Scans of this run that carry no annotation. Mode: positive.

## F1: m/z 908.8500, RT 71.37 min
608.598 (100), 607.582 (97), 627.579 (66), 606.562 (62), 609.609 (52), 605.608 (47), 625.593 (43), 891.858 (28), 604.754 (13), 634.710 (11), 580.558 (9), 653.669 (8), 890.734 (8), 579.713 (7)

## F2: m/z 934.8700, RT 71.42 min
634.732 (100), 918.005 (88), 633.684 (87), 650.585 (65), 635.703 (65), 606.714 (54), 649.550 (44), 607.621 (39), 605.653 (36), 632.685 (35), 630.775 (34), 916.827 (29), 604.687 (22), 631.760 (13)

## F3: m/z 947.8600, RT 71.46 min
930.862 (100), 619.555 (90), 691.798 (85), 604.710 (83), 620.578 (80), 632.568 (79), 929.969 (76), 663.682 (65), 647.695 (61), 580.697 (59), 648.696 (47), 603.724 (45), 902.925 (39), 667.602 (38)

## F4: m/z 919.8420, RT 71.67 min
620.628 (100), 619.630 (48), 604.584 (41), 902.906 (31), 603.577 (22), 618.620 (19), 606.681 (19), 605.593 (10), 592.563 (9), 646.680 (9), 617.575 (8), 591.626 (7), 578.596 (5), 621.574 (5)

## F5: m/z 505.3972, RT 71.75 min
487.457 (100), 488.408 (25), 445.440 (18), 283.089 (16), 469.401 (12), 281.159 (12), 459.659 (12), 417.119 (9), 447.261 (8), 460.475 (7), 449.284 (6), 496.950 (6), 341.135 (5), 415.214 (4)

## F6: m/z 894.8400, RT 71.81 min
593.636 (100), 621.644 (77), 595.643 (71), 592.645 (70), 594.624 (68), 620.673 (61), 607.657 (56), 579.616 (51), 606.667 (50), 578.626 (45), 877.899 (24), 591.659 (22), 619.671 (15), 577.669 (15)

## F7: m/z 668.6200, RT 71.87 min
370.365 (100), 371.340 (84), 369.369 (43), 650.577 (40), 651.702 (18), 311.291 (16), 623.392 (12), 605.665 (10), 610.453 (9), 312.352 (7), 624.452 (6), 551.361 (5), 632.663 (5), 611.611 (5)

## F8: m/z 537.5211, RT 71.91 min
520.184 (100), 281.164 (53), 504.076 (44), 519.531 (39), 282.040 (15), 297.254 (15), 225.154 (13), 263.269 (13), 239.244 (10), 169.023 (9), 141.118 (9), 155.165 (8), 127.134 (7), 479.324 (6)

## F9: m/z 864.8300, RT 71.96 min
563.561 (100), 565.695 (55), 564.632 (52), 537.659 (51), 591.604 (46), 847.982 (45), 577.557 (30), 846.823 (16), 590.697 (15), 605.596 (9), 551.622 (8), 593.642 (7), 579.603 (6), 819.905 (6)

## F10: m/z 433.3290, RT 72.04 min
275.056 (100), 289.081 (99), 141.020 (74), 127.024 (56), 85.109 (32), 293.132 (31), 307.132 (29), 320.920 (27), 322.915 (24), 148.913 (18), 415.458 (15), 416.371 (4), 208.980 (4), 322.045 (3)

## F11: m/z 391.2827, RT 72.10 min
279.068 (100), 148.952 (95), 113.095 (31), 261.097 (20), 166.944 (20), 71.101 (12), 373.215 (12), 333.239 (2), 233.145 (2)

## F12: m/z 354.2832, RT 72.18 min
103.057 (100), 175.076 (69), 337.261 (30), 336.389 (7)

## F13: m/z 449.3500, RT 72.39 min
291.127 (100), 290.158 (93), 141.051 (76), 431.365 (62), 142.038 (57), 289.182 (46), 309.178 (29), 308.203 (26), 99.120 (20), 143.039 (19), 389.346 (10), 391.404 (8), 430.466 (8), 307.269 (8)

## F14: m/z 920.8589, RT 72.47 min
184.072 (100), 622.581 (65), 606.555 (51), 620.569 (44), 621.579 (32), 648.594 (23), 205.168 (21), 508.415 (21), 530.799 (20), 211.259 (19), 562.909 (19), 174.191 (19), 605.525 (19), 453.186 (19)

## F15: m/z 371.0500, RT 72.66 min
328.963 (100), 244.181 (66), 288.206 (50), 260.214 (42), 258.198 (41), 234.175 (39), 274.215 (37), 161.088 (35), 243.165 (32), 135.044 (30), 203.115 (27), 204.132 (27), 162.060 (26), 189.120 (25)

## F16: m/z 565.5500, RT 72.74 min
547.501 (100), 281.249 (70), 309.360 (38), 371.103 (37), 548.517 (32), 505.531 (20), 225.269 (20), 239.226 (15), 155.126 (15), 183.123 (14), 489.345 (14), 141.130 (14), 507.236 (14), 325.358 (13)

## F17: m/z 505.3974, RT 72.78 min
487.437 (100), 488.477 (22), 445.375 (20), 469.416 (14), 460.358 (12), 417.230 (11), 442.424 (9), 459.361 (9), 282.089 (8), 447.248 (7), 486.571 (7), 462.885 (6), 237.153 (5), 401.189 (5)

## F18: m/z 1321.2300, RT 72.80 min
1303.376 (100), 1261.295 (16), 1302.317 (13), 1290.065 (11), 1067.484 (10), 1263.376 (9), 1284.755 (7), 1192.389 (7), 1275.428 (7), 1208.721 (6), 1107.395 (6), 1189.229 (6), 1077.275 (6), 1069.904 (6)

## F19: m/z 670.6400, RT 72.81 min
652.598 (100), 653.519 (41), 635.614 (22), 414.380 (17), 625.453 (12), 607.570 (12), 555.476 (10), 371.369 (9), 370.425 (9), 613.545 (9), 593.378 (8), 482.382 (8), 540.383 (8), 594.313 (8)

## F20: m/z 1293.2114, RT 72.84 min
1275.325 (100), 1041.831 (44), 1233.350 (31), 1231.536 (17), 1261.441 (16), 1209.158 (13), 1039.793 (11), 1257.572 (11), 1095.862 (8), 1140.392 (8), 1081.940 (8), 899.783 (8), 1247.595 (7), 803.972 (7)

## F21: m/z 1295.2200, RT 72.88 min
1277.345 (100), 1042.916 (79), 1043.915 (31), 1082.998 (30), 1235.431 (27), 1041.870 (17), 1259.271 (15), 1232.202 (14), 1081.826 (13), 1279.318 (13), 1041.179 (13), 1097.943 (11), 1221.434 (11), 1238.762 (11)

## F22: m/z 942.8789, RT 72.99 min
925.015 (100), 926.027 (24), 882.924 (22), 907.012 (10), 885.117 (7), 908.163 (7), 659.780 (7), 686.715 (7), 843.102 (6), 855.054 (5), 685.827 (5), 557.345 (5), 614.879 (5), 911.077 (4)

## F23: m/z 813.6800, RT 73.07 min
184.040 (100), 795.844 (47), 628.687 (22), 794.889 (7), 753.814 (6), 796.915 (5), 754.766 (4), 777.845 (4), 184.778 (4), 771.859 (3), 627.759 (3), 683.420 (2), 755.848 (2), 767.982 (2)

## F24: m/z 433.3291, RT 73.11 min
275.077 (100), 289.056 (88), 141.097 (70), 127.062 (59), 320.933 (36), 85.114 (34), 293.178 (28), 307.180 (27), 322.928 (24), 148.962 (19), 415.380 (18), 99.100 (13), 289.751 (6), 416.370 (5)

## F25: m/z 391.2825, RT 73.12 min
279.109 (100), 148.975 (89), 113.114 (34), 260.999 (20), 166.979 (19), 373.292 (10), 374.155 (3), 233.098 (2)

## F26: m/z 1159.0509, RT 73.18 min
859.882 (100), 603.672 (79), 885.940 (69), 577.527 (52), 605.690 (51), 857.894 (41), 1141.219 (18), 1142.146 (11), 575.614 (10), 579.637 (10), 601.608 (9), 886.973 (5), 1099.034 (5), 858.828 (5)

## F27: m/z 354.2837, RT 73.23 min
103.049 (100), 175.073 (72), 337.214 (30), 336.363 (7)

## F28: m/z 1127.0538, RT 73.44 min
1109.453 (100), 1110.180 (56), 1108.684 (50), 1067.077 (37), 1091.319 (31), 1069.164 (14), 1068.379 (14), 1009.244 (11), 673.780 (9), 1082.372 (9), 619.754 (9), 681.655 (8), 1095.146 (8), 1064.323 (8)

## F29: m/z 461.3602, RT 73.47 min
289.081 (100), 303.149 (66), 141.064 (65), 155.098 (42), 307.182 (41), 321.175 (31), 99.079 (29), 85.086 (23), 443.238 (20), 149.000 (10), 113.096 (7), 405.276 (6), 166.983 (3), 444.151 (3)

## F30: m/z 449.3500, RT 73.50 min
291.136 (100), 290.168 (90), 141.054 (76), 431.423 (66), 142.099 (65), 289.082 (38), 309.197 (36), 85.120 (27), 308.189 (26), 99.063 (24), 143.171 (19), 391.387 (10), 432.380 (9), 307.240 (9)

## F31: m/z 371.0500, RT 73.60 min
195.035 (100), 116.968 (15), 329.006 (12), 310.996 (10), 268.949 (9), 371.053 (6), 353.042 (4), 159.015 (3), 118.983 (2), 192.897 (2)

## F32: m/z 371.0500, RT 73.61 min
329.015 (100), 353.178 (30), 259.179 (29), 195.018 (22), 355.068 (18), 295.025 (11), 128.979 (10), 311.145 (9), 352.275 (8), 147.111 (8), 241.244 (7), 244.242 (6), 203.180 (5), 258.297 (5)

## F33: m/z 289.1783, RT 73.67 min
271.187 (100), 106.046 (40), 229.092 (35), 272.229 (23), 107.136 (16), 253.236 (11), 227.171 (11), 88.121 (11), 191.241 (10), 230.010 (9), 231.092 (7), 243.215 (6), 217.256 (5), 109.112 (5)

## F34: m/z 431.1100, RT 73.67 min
98.984 (100), 208.952 (37), 210.949 (18), 361.025 (7), 320.918 (7), 343.014 (3), 318.921 (3), 100.112 (2)

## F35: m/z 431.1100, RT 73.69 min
320.897 (100), 237.025 (89), 318.913 (50), 413.278 (27), 343.018 (16), 208.857 (10), 412.497 (7), 371.155 (7), 210.897 (6), 414.271 (5), 321.701 (5), 307.179 (4), 385.229 (4), 319.992 (4)

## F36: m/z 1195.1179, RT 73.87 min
1178.175 (100), 1177.129 (14), 1022.099 (10), 1176.258 (7), 749.771 (5), 1096.116 (5), 613.737 (5), 755.672 (4), 395.265 (4), 1159.281 (4), 918.065 (4), 381.296 (4), 477.475 (4), 1082.170 (3)

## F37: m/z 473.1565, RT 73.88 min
195.035 (100), 237.082 (28), 116.968 (24), 361.155 (5), 417.217 (4), 103.075 (4), 134.978 (2)

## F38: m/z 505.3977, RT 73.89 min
487.407 (100), 488.383 (23), 469.397 (13), 447.367 (13), 460.323 (13), 445.388 (8), 459.506 (8), 417.192 (7), 281.108 (7), 470.253 (6), 431.308 (6), 429.334 (5), 489.320 (5), 151.192 (5)

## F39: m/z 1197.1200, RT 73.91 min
1180.227 (100), 1179.410 (64), 1178.519 (14), 1162.581 (9), 956.172 (9), 1161.298 (8), 828.695 (7), 1124.307 (5), 1166.342 (5), 1023.176 (5), 688.744 (5), 1134.294 (5), 1153.420 (5), 575.760 (5)

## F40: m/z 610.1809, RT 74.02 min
285.008 (100), 355.068 (67), 221.083 (47), 149.044 (43), 299.061 (42), 281.050 (31), 400.983 (26), 239.094 (23), 418.993 (17), 344.975 (16), 266.997 (13), 100.112 (10), 167.055 (8), 225.042 (8)

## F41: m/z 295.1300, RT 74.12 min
277.230 (100), 237.076 (40), 235.090 (13), 259.190 (11), 278.173 (10), 179.115 (9), 249.280 (9), 123.159 (8), 253.150 (8), 149.083 (8), 221.185 (7), 137.044 (7), 177.183 (5), 263.274 (5)

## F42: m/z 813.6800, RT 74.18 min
183.998 (100), 795.781 (71), 628.656 (24), 795.071 (11), 796.671 (6), 777.763 (4), 753.691 (4), 767.966 (4), 754.741 (4), 725.673 (3), 540.438 (3), 627.531 (3), 755.698 (3), 683.514 (2)

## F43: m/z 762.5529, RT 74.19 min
184.072 (100), 100.112 (82), 551.326 (12), 607.388 (8), 495.264 (8), 185.076 (3), 124.999 (2)

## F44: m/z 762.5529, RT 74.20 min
663.490 (100), 183.991 (28), 744.755 (14), 607.428 (9), 745.705 (9), 662.625 (4), 727.734 (3), 717.758 (3), 743.875 (3), 577.531 (3), 283.078 (3), 699.730 (2), 505.348 (2), 726.428 (2)

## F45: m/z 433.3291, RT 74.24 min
275.049 (100), 289.103 (99), 141.092 (69), 127.047 (62), 320.866 (34), 85.093 (30), 293.092 (28), 307.189 (27), 322.878 (25), 148.974 (20), 415.350 (15), 99.064 (14), 416.287 (6), 318.968 (5)

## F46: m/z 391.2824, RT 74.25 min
148.944 (100), 279.105 (99), 113.067 (33), 166.947 (25), 261.051 (19), 373.309 (12), 71.088 (12), 259.987 (2)

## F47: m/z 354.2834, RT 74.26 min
103.046 (100), 175.039 (70), 337.225 (32), 336.346 (9)

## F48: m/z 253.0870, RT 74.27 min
168.983 (100), 108.926 (69), 132.962 (22), 211.030 (16), 126.937 (14), 100.112 (11), 116.967 (8), 150.973 (5), 195.035 (4), 149.132 (4), 109.101 (4), 235.164 (4), 123.080 (4), 95.085 (3)

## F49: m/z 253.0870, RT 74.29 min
210.991 (100), 235.130 (59), 195.081 (18), 192.985 (16), 217.126 (10), 168.900 (9), 207.172 (6), 151.072 (4), 123.079 (4), 236.181 (3), 197.112 (3), 225.203 (3), 111.053 (3), 177.135 (2)

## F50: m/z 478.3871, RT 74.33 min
433.298 (100), 460.371 (24), 478.380 (10), 461.285 (7), 420.297 (3), 418.304 (3), 434.291 (2), 415.234 (2), 442.398 (2)

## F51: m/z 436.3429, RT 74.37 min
391.299 (100), 100.122 (45), 418.397 (23), 419.433 (8), 417.451 (5), 376.393 (4), 322.956 (4), 324.943 (4), 377.391 (3), 324.030 (3), 306.311 (2), 337.259 (2), 392.340 (2)

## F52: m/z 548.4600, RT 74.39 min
530.485 (100), 531.428 (51), 449.319 (46), 490.466 (27), 488.451 (21), 418.371 (18), 512.427 (18), 475.397 (12), 529.765 (10), 306.088 (10), 448.207 (10), 305.028 (9), 503.469 (9), 513.414 (8)

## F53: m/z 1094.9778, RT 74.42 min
1077.230 (100), 1078.016 (37), 1076.289 (28), 773.904 (15), 1078.887 (14), 1035.127 (13), 1038.098 (10), 754.258 (8), 983.269 (8), 1037.150 (7), 1051.218 (5), 903.874 (5), 1060.144 (5), 1049.699 (4)

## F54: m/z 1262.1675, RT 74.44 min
1246.258 (100), 1245.568 (22), 1090.151 (8), 1164.242 (6), 1244.473 (6), 531.621 (5), 755.855 (5), 613.729 (4), 817.925 (4), 960.164 (4), 823.917 (4), 1022.213 (4), 477.557 (4), 885.927 (4)

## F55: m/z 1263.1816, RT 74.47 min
1248.288 (100), 1247.323 (28), 1206.546 (7), 423.459 (5), 407.415 (5), 1205.255 (5), 1056.232 (5), 1250.336 (4), 887.878 (4), 1249.417 (4), 314.379 (4), 327.338 (4), 531.584 (4), 1009.107 (4)

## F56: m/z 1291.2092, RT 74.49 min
1274.456 (100), 1232.649 (33), 1256.446 (15), 1234.344 (13), 1108.753 (11), 1204.444 (11), 797.300 (10), 1273.410 (9), 1250.930 (8), 1145.913 (8), 1230.255 (8), 1166.965 (8), 1275.471 (7), 1216.498 (7)

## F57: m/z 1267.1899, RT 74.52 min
1249.407 (100), 1250.309 (91), 1222.441 (35), 1221.584 (15), 1232.544 (15), 1220.290 (13), 1011.237 (12), 1150.283 (12), 562.549 (12), 775.735 (11), 1224.408 (11), 1239.805 (11), 1248.670 (11), 1203.331 (11)

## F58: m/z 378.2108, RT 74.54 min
360.287 (100), 361.284 (37), 123.098 (17), 333.213 (15), 359.368 (14), 98.980 (13), 342.057 (13), 318.175 (12), 343.116 (12), 315.145 (12), 115.029 (11), 156.994 (10), 100.069 (10), 335.222 (9)

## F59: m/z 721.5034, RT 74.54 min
184.072 (100), 185.076 (12), 100.112 (10), 116.977 (5), 549.305 (4), 181.082 (4), 516.314 (4), 287.932 (4), 165.862 (4), 218.260 (4), 274.110 (4), 196.913 (3), 116.963 (3)

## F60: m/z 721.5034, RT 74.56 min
703.660 (100), 702.824 (42), 704.756 (30), 647.518 (17), 184.093 (17), 686.782 (15), 661.561 (14), 645.596 (12), 665.537 (8), 685.855 (8), 676.814 (8), 591.460 (7), 519.469 (6), 595.419 (6)

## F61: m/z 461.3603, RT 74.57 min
149.023 (100), 100.112 (12), 387.168 (7), 255.120 (4), 461.366 (3), 266.033 (2), 220.201 (2), 101.115 (2)

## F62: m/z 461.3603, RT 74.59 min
289.151 (100), 303.165 (88), 141.073 (72), 155.068 (62), 307.152 (40), 321.205 (33), 99.104 (33), 85.091 (28), 443.364 (21), 148.946 (13), 302.354 (8), 405.307 (6), 113.144 (5), 444.378 (5)

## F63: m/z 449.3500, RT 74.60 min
290.204 (100), 291.164 (91), 141.099 (77), 431.341 (67), 142.116 (61), 289.194 (34), 309.191 (30), 308.182 (25), 143.153 (15), 100.092 (12), 391.305 (11), 389.399 (11), 413.387 (10), 432.257 (9)

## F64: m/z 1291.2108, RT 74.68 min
1273.302 (100), 1231.552 (29), 1274.473 (13), 1255.321 (11), 1039.743 (10), 1217.384 (10), 1179.567 (8), 1199.484 (8), 1233.901 (8), 1245.255 (7), 1243.524 (7), 1035.243 (7), 1189.463 (7), 1036.282 (7)

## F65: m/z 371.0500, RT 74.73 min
329.013 (100), 259.153 (41), 353.170 (36), 355.092 (24), 194.984 (21), 241.122 (18), 129.012 (14), 294.966 (12), 310.931 (12), 146.984 (12), 352.300 (9), 269.086 (4), 354.222 (4), 325.319 (3)

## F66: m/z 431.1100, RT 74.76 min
98.984 (100), 208.952 (32), 210.949 (17), 361.025 (5), 320.918 (4), 316.925 (3), 100.112 (3), 343.015 (3), 318.921 (2)

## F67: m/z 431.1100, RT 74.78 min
320.934 (100), 237.043 (65), 318.922 (46), 413.293 (24), 343.041 (12), 208.912 (12), 412.325 (7), 371.242 (7), 414.345 (6), 210.932 (5), 322.097 (4), 386.276 (3), 342.114 (3), 319.897 (3)

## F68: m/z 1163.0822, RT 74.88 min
861.878 (100), 889.907 (92), 1145.266 (7), 918.063 (5), 890.593 (5), 862.676 (3), 1144.364 (3), 1146.283 (3)

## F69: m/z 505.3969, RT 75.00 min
487.442 (100), 488.381 (23), 497.090 (20), 445.352 (16), 469.556 (14), 460.444 (8), 311.297 (7), 347.423 (6), 447.416 (6), 431.382 (6), 429.351 (5), 448.300 (5), 471.354 (4), 459.462 (4)

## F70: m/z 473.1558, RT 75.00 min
195.035 (100), 237.082 (39), 116.967 (19), 417.217 (6), 103.075 (6), 361.155 (4), 134.978 (3)

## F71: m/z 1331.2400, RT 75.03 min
1314.314 (100), 1313.479 (15), 1312.446 (14), 477.581 (10), 1287.859 (7), 1232.486 (5), 395.441 (5), 1315.251 (5), 1158.071 (5), 1022.223 (5), 681.713 (5), 1028.180 (5), 1243.687 (4), 543.590 (4)

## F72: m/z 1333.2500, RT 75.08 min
1316.441 (100), 1315.786 (52), 1314.626 (15), 1124.172 (11), 1273.075 (10), 825.840 (9), 1206.339 (8), 956.061 (8), 1160.178 (7), 422.441 (7), 507.494 (6), 1234.296 (6), 478.451 (5), 545.697 (5)

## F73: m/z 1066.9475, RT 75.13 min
1050.122 (100), 1049.124 (73), 1006.888 (39), 793.832 (20), 1048.149 (15), 1031.091 (9), 1008.028 (8), 603.668 (8), 1009.174 (6), 1035.023 (6), 643.734 (6), 1019.014 (6), 1021.129 (5), 736.725 (5)

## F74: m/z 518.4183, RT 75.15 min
501.517 (100), 502.383 (17), 461.417 (14), 500.586 (11), 483.426 (11), 459.404 (10), 474.275 (9), 420.474 (8), 503.169 (6), 389.430 (6), 387.209 (6), 475.352 (5), 445.393 (5), 484.419 (5)

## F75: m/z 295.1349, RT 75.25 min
277.171 (100), 237.076 (42), 259.252 (11), 278.120 (9), 249.259 (9), 235.155 (8), 123.105 (7), 149.112 (7), 253.274 (7), 221.152 (5), 267.249 (5), 159.106 (4), 179.196 (4), 193.214 (4)

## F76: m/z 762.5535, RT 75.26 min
184.072 (100), 100.112 (93), 551.326 (14), 607.388 (10), 495.264 (8), 185.076 (4), 124.999 (2)

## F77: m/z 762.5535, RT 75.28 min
663.486 (100), 184.024 (23), 744.828 (13), 607.454 (8), 745.961 (7), 577.698 (3), 744.054 (3), 702.380 (2), 727.826 (2), 726.716 (2), 184.924 (2)

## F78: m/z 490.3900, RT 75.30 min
391.332 (100), 472.416 (95), 473.355 (48), 445.382 (39), 430.377 (19), 455.294 (17), 432.459 (17), 471.432 (11), 427.331 (9), 431.446 (8), 454.393 (8), 444.499 (7), 409.326 (7), 171.108 (6)

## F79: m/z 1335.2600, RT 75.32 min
1317.478 (100), 1318.441 (84), 1275.452 (48), 1235.659 (41), 1299.341 (39), 1316.555 (30), 1300.667 (19), 1205.567 (17), 1247.143 (14), 702.957 (14), 755.458 (13), 1276.720 (12), 954.455 (11), 1293.492 (11)

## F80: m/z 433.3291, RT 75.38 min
275.090 (100), 289.128 (94), 141.096 (57), 127.080 (57), 320.943 (33), 293.177 (28), 322.942 (23), 307.187 (20), 415.414 (19), 148.977 (16), 99.121 (14), 416.299 (6), 373.208 (3), 318.911 (3)

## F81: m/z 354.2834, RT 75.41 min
103.095 (100), 175.100 (71), 337.282 (29)

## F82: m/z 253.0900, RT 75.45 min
168.983 (100), 108.926 (45), 211.030 (22), 132.962 (14), 126.937 (11), 100.112 (6), 116.968 (5), 150.973 (5), 195.035 (5), 235.166 (4), 217.157 (4), 195.100 (3), 123.080 (2), 123.116 (2)

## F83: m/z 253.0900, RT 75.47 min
210.999 (100), 235.141 (59), 195.025 (19), 193.029 (15), 217.214 (13), 168.909 (9), 207.159 (7), 197.160 (5), 225.061 (4), 137.134 (3), 177.088 (3), 151.018 (3), 123.114 (3), 141.038 (3)

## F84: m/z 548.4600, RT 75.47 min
100.112 (100), 101.115 (11), 109.101 (5), 123.080 (5), 97.064 (4), 95.085 (4), 115.074 (3), 123.116 (3), 195.036 (3), 121.101 (3), 169.085 (3), 113.060 (3), 400.210 (3), 306.141 (3)

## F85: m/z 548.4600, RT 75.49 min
530.501 (100), 531.484 (50), 449.390 (48), 490.439 (19), 306.215 (13), 418.411 (13), 488.514 (12), 503.502 (12), 489.526 (11), 305.236 (11), 513.454 (9), 529.629 (9), 475.512 (8), 512.650 (7)

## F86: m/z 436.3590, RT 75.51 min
391.243 (100), 100.061 (63), 418.320 (23), 419.293 (9), 376.269 (4), 324.946 (4), 337.293 (3), 401.346 (3), 392.110 (3), 400.401 (3), 323.033 (2)

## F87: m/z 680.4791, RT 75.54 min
662.466 (100), 663.465 (28), 624.426 (27), 645.586 (8), 620.587 (7), 617.674 (6), 635.562 (6), 568.394 (6), 606.585 (5), 623.536 (5), 608.482 (4), 605.492 (3), 627.305 (3), 622.425 (3)

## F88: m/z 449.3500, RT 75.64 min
291.105 (100), 290.167 (98), 141.063 (75), 431.358 (71), 142.069 (58), 289.119 (38), 309.150 (38), 85.092 (30), 308.156 (27), 449.345 (16), 143.145 (15), 432.327 (14), 86.091 (13), 389.261 (11)

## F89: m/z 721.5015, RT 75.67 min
184.072 (100), 100.111 (16), 185.075 (13), 200.145 (4), 209.077 (4), 327.171 (4), 96.111 (3), 606.001 (3), 440.484 (3), 339.075 (3), 535.815 (3), 100.952 (3), 97.063 (3)

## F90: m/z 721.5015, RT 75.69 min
703.542 (100), 661.571 (40), 704.665 (25), 184.173 (14), 664.753 (10), 647.518 (7), 686.636 (7), 579.016 (6), 533.701 (6), 465.382 (6), 547.685 (5), 271.261 (5), 659.717 (5), 591.358 (5)

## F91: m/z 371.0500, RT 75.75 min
195.035 (100), 116.968 (15), 329.006 (11), 310.996 (10), 268.949 (8), 371.053 (6), 353.042 (4), 159.014 (3), 192.896 (2), 118.983 (2)

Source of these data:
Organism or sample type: Mus musculus
Acquired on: LTQ Orbitrap Velos
Material: lung
Method: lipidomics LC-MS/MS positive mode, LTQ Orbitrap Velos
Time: 4 days
Project: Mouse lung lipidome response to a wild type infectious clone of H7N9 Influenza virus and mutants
